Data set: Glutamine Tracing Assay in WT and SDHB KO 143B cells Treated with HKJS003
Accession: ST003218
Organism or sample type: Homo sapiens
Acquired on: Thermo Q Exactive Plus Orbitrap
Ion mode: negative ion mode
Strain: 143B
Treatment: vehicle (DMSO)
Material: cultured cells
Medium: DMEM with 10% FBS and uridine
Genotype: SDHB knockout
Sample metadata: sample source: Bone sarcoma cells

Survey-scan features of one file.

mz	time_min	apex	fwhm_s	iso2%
89.050	5.32	3.6e5	13	-
146.045	5.32	2.7e5	17	-
89.015	5.32	1.4e5	17	-
117.019	5.32	1.2e5	10	-
177.041	5.32	9.3e4	26	-
141.030	5.32	7.4e4	19	-
124.039	5.32	6.3e4	10	-
198.954	5.32	6.1e4	6	-
199.098	5.32	5.6e4	7	-
149.035	5.32	5.4e4	13	-
159.102	5.32	5.1e4	7	-
215.064	5.35	2.7e5	16	-
142.040	5.35	9.8e4	22	-
199.073	5.35	9.6e4	17	-
172.051	5.35	9.3e4	16	-
230.068	5.35	8.3e4	4	-
201.089	5.35	7.8e4	6	-
190.051	5.35	7.5e4	16	-
132.039	5.35	7.1e4	6	-
213.149	5.35	6.4e4	26	-
227.068	5.35	5.8e4	4	-
259.095	5.35	5.3e4	4	-
292.018	5.35	5.2e4	4	-
283.164	5.35	1.9e5	16	-
92.033	5.37	2.6e5	7	-
313.931	5.37	1.0e5	24	-
276.044	5.37	7.6e4	16	-
97.003	5.37	6.5e4	13	-
126.019	5.37	6.1e4	16	-
396.146	5.37	6.0e4	22	-
84.027	5.37	5.8e4	10	-
103.039	5.40	1.7e5	45	-
226.083	5.40	8.3e4	19	-
284.161	5.40	7.4e4	14	-
137.046	5.40	6.8e4	11	-
173.117	5.40	5.9e4	22	-
97.110	5.40	5.8e4	13	-
235.953	5.42	1.8e5	17	-
132.091	5.42	1.6e5	33	-
122.071	5.42	8.6e4	29	-
215.093	5.42	7.1e4	34	-
132.093	5.42	7.0e4	30	-
187.097	5.42	6.3e4	9	-
188.077	5.42	5.9e4	6	-
141.066	5.42	4.9e4	16	-
170.079	5.44	1.2e5	16	-
323.157	5.44	6.1e4	11	-
137.986	5.44	5.1e4	11	-
219.077	5.47	2.7e5	19	-
117.020	5.47	1.3e5	7	-
304.053	5.47	1.1e5	17	-
94.992	5.47	6.4e4	13	-
130.081	5.49	1.7e5	19	-
194.939	5.49	5.2e4	13	-
84.019	5.51	8.3e4	14	-
309.072	5.51	7.7e4	17	-
155.045	5.51	6.9e4	27	-
180.077	5.51	6.7e4	9	-
152.001	5.51	6.3e4	23	-
268.058	5.51	5.9e4	11	-
144.110	5.51	5.9e4	37	-
246.076	5.54	1.4e5	13	-
153.091	5.54	6.3e4	27	-
155.070	5.56	5.0e4	24	-
223.090	5.59	2.4e5	17	-
117.020	5.59	9.7e4	9	-
287.126	5.59	9.4e4	15	-
226.098	5.59	7.0e4	14	-
100.998	5.59	6.5e4	6	-
217.083	5.61	2.3e5	24	-
134.042	5.61	1.1e5	6	-
287.090	5.61	9.6e4	17	-
381.133	5.61	7.8e4	10	-
223.097	5.61	7.2e4	19	-
179.100	5.61	5.4e4	6	-
231.100	5.61	5.2e4	7	-
159.102	5.61	5.0e4	20	-
151.039	5.61	4.8e4	6	-
219.026	5.63	3.0e5	20	-
129.031	5.63	3.0e5	7	-
302.001	5.63	1.1e5	17	-
190.009	5.63	5.3e4	10	-
291.088	5.64	1.6e5	13	-
156.030	5.66	3.8e5	17	-
176.056	5.66	2.3e5	16	-
225.097	5.66	1.6e5	20	-
150.016	5.66	1.6e5	16	-
117.019	5.66	1.5e5	7	-
213.012	5.66	1.2e5	17	-
196.023	5.66	1.2e5	14	-
185.046	5.66	9.3e4	10	-
179.057	5.66	8.1e4	13	-
113.060	5.66	7.2e4	50	-
201.089	5.66	6.1e4	13	-
115.029	5.66	6.0e4	14	-
118.004	5.66	5.9e4	11	-
96.044	5.66	5.7e4	10	-
220.084	5.66	4.9e4	5	-
285.074	5.66	1.5e5	13	-
130.081	5.68	2.2e5	6	-
